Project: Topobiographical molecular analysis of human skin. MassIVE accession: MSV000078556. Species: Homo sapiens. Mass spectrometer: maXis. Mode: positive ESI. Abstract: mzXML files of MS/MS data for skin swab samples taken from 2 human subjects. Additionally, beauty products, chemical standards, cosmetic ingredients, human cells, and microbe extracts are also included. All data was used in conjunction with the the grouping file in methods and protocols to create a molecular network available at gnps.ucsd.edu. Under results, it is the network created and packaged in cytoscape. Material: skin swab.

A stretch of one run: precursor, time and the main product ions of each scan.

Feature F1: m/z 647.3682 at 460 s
124.989(24)|125.095(28)|127.987(22)|142.939(27)|146.094(32)|173.999(25)|213.990(23)|219.069(24)|244.000(23)|250.117(28)|254.141(24)|309.126(36)|321.747(27)|327.172(24)|337.109(40)|347.263(23)|348.218(23)|349.257(24)|371.226(29)|383.212(34)|395.303(23)|401.218(25)|429.275(23)|499.359(23)|527.393(100)|528.386(49)|529.396(27)|567.447(77)|580.350(33)|602.419(29)|603.427(29)|607.421(27)|611.419(28)|612.418(26)|625.434(42)|627.425(35)

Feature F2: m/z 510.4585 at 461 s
133.087(24)|177.111(18)|211.246(4)|221.139(8)|265.166(4)|283.175(18)|284.176(6)|299.294(7)|300.291(9)|343.315(8)|485.836(6)|493.410(100)|494.411(26)|495.413(9)|507.331(5)

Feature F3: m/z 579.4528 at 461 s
133.086(37)|138.089(18)|164.112(18)|177.106(18)|217.114(16)|217.196(16)|265.164(19)|271.213(17)|289.158(21)|295.700(20)|309.280(16)|310.786(15)|317.698(18)|318.207(17)|333.190(16)|337.118(16)|355.284(17)|369.304(16)|389.203(16)|395.231(18)|420.239(16)|423.233(20)|441.225(16)|518.370(16)|538.741(22)|543.405(24)|562.403(17)|563.906(16)|570.359(16)|570.911(65)|571.408(100)|571.921(16)|573.404(26)|577.370(16)|577.416(21)

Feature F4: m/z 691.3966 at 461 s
117.091(9)|135.117(14)|139.077(11)|147.120(14)|165.135(11)|177.110(11)|181.090(12)|185.023(13)|227.125(11)|239.087(7)|245.154(15)|253.149(14)|283.111(12)|309.135(10)|309.202(11)|309.284(8)|311.214(11)|337.106(11)|337.268(11)|344.300(11)|373.311(11)|387.256(12)|391.194(12)|395.314(12)|399.234(11)|419.229(12)|527.391(11)|571.416(100)|572.427(23)|573.435(10)|587.409(14)|611.472(26)|612.477(11)|655.419(11)|677.440(11)|679.496(17)

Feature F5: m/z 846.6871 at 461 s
113.095(42)|115.111(69)|147.100(44)|161.093(42)|172.986(42)|173.151(69)|199.168(38)|209.095(40)|231.198(100)|269.970(38)|289.235(67)|290.265(38)|291.224(44)|310.240(31)|359.946(38)|362.110(38)|412.305(40)|454.235(27)|475.235(38)|524.380(42)|538.123(37)|543.963(31)|545.342(38)|564.950(40)|628.496(38)|721.494(35)|722.512(25)|765.535(42)|807.998(58)|817.397(37)|830.633(52)|843.534(38)

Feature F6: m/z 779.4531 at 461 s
125.096(13)|126.063(12)|177.121(11)|183.027(11)|219.160(12)|241.269(11)|268.199(12)|283.267(15)|309.187(13)|309.281(17)|329.164(12)|337.108(13)|365.136(10)|367.270(20)|413.309(12)|421.316(11)|423.216(19)|426.741(11)|457.338(11)|479.337(12)|503.316(9)|509.262(11)|597.521(16)|612.515(11)|628.770(12)|659.473(100)|660.472(25)|661.478(21)|677.477(19)|678.481(23)|679.485(27)|680.491(12)|699.515(21)|719.334(11)|763.536(12)|777.501(12)

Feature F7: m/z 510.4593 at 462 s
133.086(14)|147.079(7)|149.096(4)|162.101(4)|177.113(10)|191.106(15)|206.127(4)|277.178(6)|283.176(23)|299.290(21)|343.321(7)|344.322(5)|384.242(4)|387.354(5)|405.359(7)|406.360(5)|437.211(4)|449.375(6)|450.388(4)|460.301(8)|461.301(4)|468.269(4)|473.352(6)|485.817(5)|493.410(100)|494.415(30)|495.362(5)|495.414(5)|507.332(5)|508.326(4)

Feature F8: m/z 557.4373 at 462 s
102.066(17)|124.089(17)|133.087(37)|134.089(15)|135.046(17)|151.038(15)|177.113(21)|186.125(22)|207.034(17)|223.061(28)|224.063(32)|225.046(24)|226.046(23)|227.014(15)|228.040(17)|266.997(19)|285.005(16)|314.284(16)|344.289(17)|355.072(40)|371.109(24)|372.093(37)|373.098(24)|423.212(17)|522.442(18)|524.895(17)|540.482(16)|548.900(100)|549.402(89)|549.900(39)|551.377(45)|552.392(16)|554.391(24)|554.467(17)|555.173(19)|555.468(18)

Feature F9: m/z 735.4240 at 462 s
95.081(29)|97.067(25)|107.038(25)|121.099(27)|125.096(29)|133.087(28)|145.096(25)|173.095(29)|175.102(37)|237.160(27)|239.088(96)|266.701(40)|277.063(29)|283.110(28)|291.217(31)|309.136(40)|309.276(33)|391.273(33)|392.225(27)|412.337(31)|428.105(28)|441.220(29)|460.208(25)|461.339(27)|512.268(28)|543.393(28)|567.362(27)|571.424(23)|605.083(27)|615.442(100)|616.450(93)|634.472(31)|635.460(64)|717.421(27)|719.478(27)|733.525(21)

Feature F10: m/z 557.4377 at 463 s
102.068(18)|133.088(25)|146.094(18)|156.076(16)|161.113(19)|177.114(16)|204.006(16)|223.064(21)|227.171(25)|232.135(18)|243.150(16)|295.696(18)|313.309(15)|356.064(19)|357.077(16)|357.332(20)|371.100(64)|373.098(18)|374.091(18)|436.770(16)|437.278(18)|437.789(19)|439.251(18)|525.405(16)|530.718(16)|548.903(100)|549.404(67)|549.901(39)|551.377(27)|554.413(23)|554.471(17)|555.291(16)|555.383(23)|555.438(19)

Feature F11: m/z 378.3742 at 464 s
89.057(5)|95.087(6)|98.106(5)|107.070(8)|125.131(6)|133.085(26)|137.094(6)|141.164(15)|151.096(100)|152.100(12)|169.194(5)|181.203(7)|227.062(6)|227.173(5)|234.943(7)|271.154(5)|291.116(8)|300.307(5)|330.923(6)|333.292(4)|338.106(4)|338.306(6)|341.304(6)|359.271(6)|361.332(58)|362.339(19)|363.337(12)

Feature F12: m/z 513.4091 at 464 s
124.079(6)|133.092(9)|177.113(11)|178.116(5)|188.097(5)|195.143(5)|221.134(6)|252.167(6)|254.150(5)|313.329(9)|340.210(6)|373.272(5)|385.804(5)|392.744(5)|393.251(10)|419.220(6)|461.544(6)|465.373(8)|470.942(5)|482.803(5)|495.365(8)|496.360(8)|497.229(5)|504.875(100)|505.376(50)|505.874(25)|506.400(5)|506.891(6)|507.349(23)|507.854(18)|508.359(6)|510.398(6)|511.274(8)|511.340(7)

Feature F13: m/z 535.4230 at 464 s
102.066(20)|109.101(16)|113.054(17)|124.086(16)|133.087(56)|144.083(15)|161.118(17)|163.994(15)|177.113(21)|199.126(17)|209.081(15)|221.143(17)|225.257(16)|227.140(15)|232.132(15)|243.153(19)|267.133(15)|283.259(15)|320.258(17)|376.213(15)|421.308(15)|423.298(15)|428.352(15)|454.397(17)|471.195(45)|472.190(24)|492.206(17)|494.207(19)|504.895(18)|526.887(86)|527.386(100)|527.885(17)|529.362(25)|529.904(20)|533.372(16)|533.898(15)

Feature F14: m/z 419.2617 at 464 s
97.065(10)|121.101(7)|125.058(6)|143.071(12)|144.068(6)|146.999(8)|155.986(7)|165.100(8)|167.036(12)|169.197(7)|177.109(11)|195.123(42)|239.239(5)|251.054(6)|271.135(6)|277.298(8)|299.298(11)|327.809(6)|339.287(100)|339.336(5)|340.291(35)|341.289(9)|353.992(7)|361.337(14)|377.332(6)|381.142(7)|383.307(7)|391.344(6)|399.353(7)|405.357(58)|405.405(6)|406.365(10)|417.194(6)

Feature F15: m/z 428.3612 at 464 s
185.118(54)|187.033(62)|200.889(51)|225.167(54)|227.073(59)|233.122(62)|296.305(49)|317.294(82)|383.303(51)|385.307(49)|391.340(49)|393.349(59)|411.362(100)|412.356(44)|413.337(38)|425.391(54)

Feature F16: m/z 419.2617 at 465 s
125.058(5)|143.074(4)|195.122(8)|339.286(100)|340.290(25)|399.315(4)|405.357(18)

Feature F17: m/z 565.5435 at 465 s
107.084(7)|109.100(11)|111.080(8)|121.102(14)|123.114(6)|135.117(7)|139.111(9)|151.148(6)|153.128(6)|163.147(6)|171.139(9)|209.186(6)|213.188(8)|223.201(6)|223.239(7)|227.200(8)|247.242(29)|248.243(9)|265.252(100)|266.256(22)|275.160(5)|283.263(76)|284.268(16)|285.275(6)|301.269(7)|309.278(20)|310.285(9)|327.200(5)|347.207(6)|529.497(28)|530.502(10)|547.429(8)|547.508(14)|548.506(5)|551.455(7)|563.386(8)

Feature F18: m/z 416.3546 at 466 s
107.070(50)|109.101(10)|123.113(8)|124.989(7)|125.056(21)|131.087(8)|141.056(8)|143.069(22)|159.113(8)|166.087(16)|187.027(28)|221.231(10)|239.239(37)|249.258(8)|314.305(7)|317.305(64)|318.308(7)|339.171(6)|339.289(100)|340.177(8)|341.186(8)|358.318(8)|381.303(8)|396.418(18)|397.258(25)|397.415(8)|399.095(7)|399.312(16)|400.319(5)|401.317(9)|413.256(7)|413.303(9)|414.318(17)|414.383(8)|414.431(23)

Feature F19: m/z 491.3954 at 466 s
117.096(9)|124.079(9)|133.087(41)|180.998(11)|188.097(9)|213.125(8)|220.100(8)|243.156(16)|265.157(9)|295.688(8)|313.312(8)|331.701(9)|339.711(11)|350.139(9)|362.216(10)|370.744(15)|371.233(9)|373.203(14)|377.202(10)|391.188(9)|423.310(8)|438.838(8)|457.317(8)|458.381(8)|463.323(10)|468.200(10)|474.349(8)|474.839(17)|481.284(11)|482.862(100)|483.361(50)|483.866(29)|484.368(9)|485.338(47)|485.846(25)|485.883(10)

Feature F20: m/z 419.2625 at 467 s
141.115(8)|161.075(9)|166.086(10)|172.121(9)|198.036(8)|211.031(8)|251.047(8)|263.235(9)|287.120(8)|339.288(100)|340.289(17)|341.290(12)|365.318(8)|381.207(5)|383.313(13)|386.318(8)|387.327(6)|391.364(8)|403.258(7)|419.261(5)

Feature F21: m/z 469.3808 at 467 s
133.086(10)|254.141(6)|340.208(10)|340.711(6)|348.723(8)|351.701(5)|352.209(6)|427.316(5)|427.368(6)|460.848(100)|461.349(38)|461.854(13)|462.354(10)|463.325(40)|463.824(32)|464.326(6)|467.346(5)

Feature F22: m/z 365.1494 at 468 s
116.988(44)|159.111(42)|176.066(47)|243.092(33)|244.106(100)|248.085(51)|254.911(42)|293.247(42)|328.220(44)|339.220(38)

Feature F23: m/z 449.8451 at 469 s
87.045(9)|117.089(9)|133.083(11)|155.104(10)|155.178(10)|195.123(10)|199.137(12)|219.137(15)|221.146(10)|223.146(10)|232.135(9)|252.160(10)|254.141(10)|283.175(15)|298.675(12)|318.194(18)|318.698(15)|326.701(15)|327.203(10)|329.186(30)|329.227(12)|340.215(10)|344.259(10)|366.269(12)|388.780(11)|413.283(10)|437.236(23)|438.835(53)|439.334(40)|439.839(22)|440.368(11)|441.311(100)|441.813(93)|442.316(19)|447.342(30)|447.854(26)

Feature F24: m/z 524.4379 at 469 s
135.117(18)|146.094(19)|161.113(20)|177.112(19)|178.102(23)|214.177(22)|265.109(24)|270.310(18)|290.190(18)|311.169(21)|312.172(22)|364.783(22)|385.228(22)|391.353(17)|435.301(23)|479.393(30)|480.388(17)|507.429(27)|521.200(28)|521.342(100)|522.350(79)

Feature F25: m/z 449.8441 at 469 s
141.127(20)|142.129(10)|183.213(8)|211.150(8)|221.135(11)|232.132(8)|263.157(11)|274.188(8)|295.689(11)|304.690(10)|318.198(15)|320.176(9)|326.709(10)|329.191(18)|329.695(9)|330.211(10)|353.315(9)|363.785(9)|406.236(8)|411.381(8)|430.321(10)|430.825(10)|431.353(8)|433.227(15)|433.337(14)|437.232(12)|438.834(44)|439.336(45)|439.836(26)|441.313(100)|441.458(10)|441.813(29)|442.317(24)|442.829(10)|447.347(14)|447.846(23)

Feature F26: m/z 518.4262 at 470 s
97.099(15)|109.103(8)|123.116(8)|125.095(8)|137.084(9)|149.056(8)|156.961(8)|167.009(7)|171.099(8)|177.089(8)|183.221(8)|221.146(11)|227.129(86)|228.133(16)|239.236(9)|245.137(56)|246.141(7)|309.295(10)|313.274(76)|314.278(19)|321.162(8)|381.193(8)|420.769(8)|475.491(10)|477.357(9)|481.353(29)|482.365(19)|483.368(100)|484.370(58)|485.366(7)|516.356(6)

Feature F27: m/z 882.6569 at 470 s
133.092(49)|184.121(44)|211.153(44)|411.361(42)|426.301(44)|442.214(44)|464.076(42)|468.946(47)|518.325(47)|526.290(29)|530.265(44)|531.287(42)|554.321(47)|621.369(49)|665.203(42)|677.525(42)|861.284(47)|861.635(69)|877.655(38)|878.489(47)|878.655(73)|879.493(47)|879.665(100)|879.992(51)|880.675(29)

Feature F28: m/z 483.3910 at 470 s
111.080(29)|125.095(51)|141.119(43)|141.165(32)|161.082(34)|171.104(58)|177.114(35)|189.113(72)|221.143(31)|227.133(60)|228.133(29)|239.148(45)|268.141(31)|278.212(31)|279.195(29)|285.277(31)|286.277(31)|307.183(38)|313.298(34)|371.236(29)|381.321(32)|383.179(31)|404.223(31)|409.347(34)|427.365(29)|435.362(100)|437.374(31)|445.374(40)|465.379(45)|480.386(43)|481.271(32)|481.323(22)|481.370(45)|481.820(60)

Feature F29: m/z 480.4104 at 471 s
133.082(11)|133.103(14)|139.147(11)|141.113(31)|157.103(13)|171.095(13)|177.112(13)|189.111(13)|201.190(16)|201.882(13)|203.025(12)|207.219(13)|221.141(8)|224.041(11)|227.127(22)|228.133(12)|236.133(11)|239.146(21)|239.234(22)|240.149(17)|242.905(11)|285.275(9)|297.285(12)|321.301(12)|327.273(11)|403.108(11)|412.200(12)|412.362(13)|427.366(11)|435.371(100)|436.371(29)|449.308(13)|463.363(26)|463.398(19)|464.368(11)|464.404(20)

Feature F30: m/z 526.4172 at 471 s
102.066(8)|133.086(8)|161.128(6)|177.107(6)|192.077(8)|211.093(7)|213.151(6)|245.137(10)|249.224(6)|261.065(6)|285.274(5)|286.275(6)|310.983(6)|339.292(9)|371.232(6)|392.749(6)|415.310(6)|441.095(6)|442.758(7)|474.374(6)|483.222(6)|484.355(8)|504.254(7)|507.442(7)|508.438(6)|509.386(11)|510.400(6)|517.883(18)|518.380(19)|518.888(11)|520.360(17)|523.252(14)|523.358(100)|524.361(48)|524.444(19)|524.859(7)

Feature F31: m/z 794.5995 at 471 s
105.066(22)|133.087(21)|142.064(25)|162.991(19)|166.983(20)|169.093(22)|195.111(17)|205.146(19)|243.113(18)|296.339(20)|298.149(22)|311.134(21)|324.323(18)|327.237(22)|337.188(19)|363.114(18)|375.315(18)|382.296(26)|383.319(21)|444.286(23)|456.308(17)|557.302(18)|649.311(20)|657.421(19)|687.430(19)|703.510(18)|773.592(20)|775.361(19)|782.485(19)|790.610(100)|790.911(19)|791.459(22)|791.539(22)|791.610(57)|792.625(44)|792.685(18)

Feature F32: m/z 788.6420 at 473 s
117.091(14)|129.058(16)|133.085(26)|155.180(15)|161.128(16)|177.114(31)|192.102(14)|221.143(14)|223.104(14)|225.255(15)|265.171(14)|281.021(16)|284.195(13)|295.221(15)|313.309(23)|353.220(13)|354.310(14)|357.336(21)|401.250(16)|401.354(16)|442.277(14)|448.327(14)|449.312(20)|481.188(14)|547.327(34)|551.459(14)|595.487(14)|646.729(14)|665.557(17)|697.454(17)|771.583(100)|772.582(79)|773.579(20)|785.447(15)|785.507(14)|786.548(12)

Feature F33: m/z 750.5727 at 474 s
97.100(45)|115.074(37)|116.070(53)|157.121(39)|173.150(71)|184.888(37)|230.101(39)|243.178(45)|245.154(37)|261.116(39)|267.139(31)|273.140(39)|291.214(59)|298.736(41)|313.308(41)|330.243(41)|383.292(37)|406.322(55)|409.309(45)|473.711(39)|480.246(37)|699.797(43)|730.556(25)|746.583(43)|746.648(25)|747.505(27)|747.590(100)|748.538(45)|748.580(37)

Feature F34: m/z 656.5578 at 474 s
127.143(13)|133.086(32)|142.123(11)|177.114(15)|178.120(10)|205.106(10)|215.112(10)|221.140(15)|222.141(11)|225.256(10)|263.138(11)|265.167(10)|269.285(10)|313.305(16)|357.340(21)|383.196(8)|402.374(12)|415.250(33)|416.259(8)|470.354(8)|507.431(12)|533.443(11)|551.452(18)|595.486(7)|613.352(21)|622.428(12)|639.504(100)|640.516(30)|641.502(30)|653.468(11)|654.429(8)

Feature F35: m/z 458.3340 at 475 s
109.101(5)|111.116(4)|124.993(5)|133.085(4)|137.135(5)|147.120(4)|151.096(17)|154.080(5)|193.126(6)|213.165(5)|231.194(4)|232.057(5)|246.185(5)|249.192(5)|258.195(4)|287.194(4)|291.218(4)|361.331(100)|362.335(19)|363.335(6)|376.283(5)|437.343(5)|442.373(4)|455.331(11)|456.280(5)|456.391(4)

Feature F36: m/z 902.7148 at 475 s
116.990(59)|117.096(49)|143.144(51)|173.152(66)|193.167(46)|231.198(100)|232.205(54)|233.103(49)|266.152(51)|311.201(56)|324.205(49)|361.335(44)|369.789(51)|373.230(49)|383.311(46)|407.238(46)|421.357(46)|423.325(44)|426.351(49)|463.270(46)|485.248(95)|706.530(46)|740.551(51)|765.521(59)|853.542(46)|885.644(78)|886.668(37)|887.657(61)|888.667(63)|899.608(66)|900.630(49)

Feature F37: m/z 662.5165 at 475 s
123.118(29)|139.049(23)|145.123(43)|146.123(24)|147.103(25)|163.057(20)|166.090(21)|167.000(20)|168.110(24)|171.118(25)|177.118(20)|179.119(26)|213.151(26)|217.184(21)|221.136(27)|231.191(23)|235.150(22)|265.174(28)|270.287(25)|310.205(20)|315.201(25)|343.157(27)|362.247(28)|387.159(21)|397.258(29)|399.248(23)|485.252(22)|527.430(21)|612.377(21)|627.450(24)|642.511(27)|656.978(22)|658.533(55)|659.543(100)|660.540(24)|660.897(32)

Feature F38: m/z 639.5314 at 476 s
117.089(25)|131.076(22)|133.085(77)|142.092(19)|142.163(19)|155.180(28)|161.116(31)|175.094(36)|177.113(100)|191.004(19)|219.123(24)|221.136(62)|222.145(35)|225.260(23)|230.198(22)|262.126(23)|265.163(52)|269.283(44)|283.174(48)|295.190(23)|309.189(35)|310.204(20)|313.310(70)|314.316(41)|327.201(21)|353.222(22)|357.333(60)|371.219(24)|387.199(20)|397.244(26)|415.252(76)|492.161(19)|495.240(23)|551.445(52)|559.422(27)|604.379(19)

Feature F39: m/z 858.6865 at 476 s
109.102(49)|133.085(52)|134.086(28)|149.072(34)|152.107(30)|161.101(28)|171.079(31)|173.145(34)|177.124(21)|221.149(40)|227.194(42)|251.053(43)|266.165(30)|301.205(33)|377.236(28)|383.311(46)|399.309(28)|400.327(31)|427.373(28)|439.319(25)|440.312(33)|441.268(19)|485.253(63)|486.264(33)|497.349(39)|507.263(28)|515.221(27)|773.463(30)|841.627(79)|842.619(100)|855.535(24)|856.575(31)|856.626(55)

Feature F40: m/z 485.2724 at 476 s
141.115(96)|142.935(69)|143.068(81)|149.053(88)|165.094(100)|195.120(77)|230.171(73)|271.157(77)|286.282(77)|361.362(81)|383.313(62)|405.363(92)|437.211(73)|453.329(77)|465.278(65)|483.378(85)
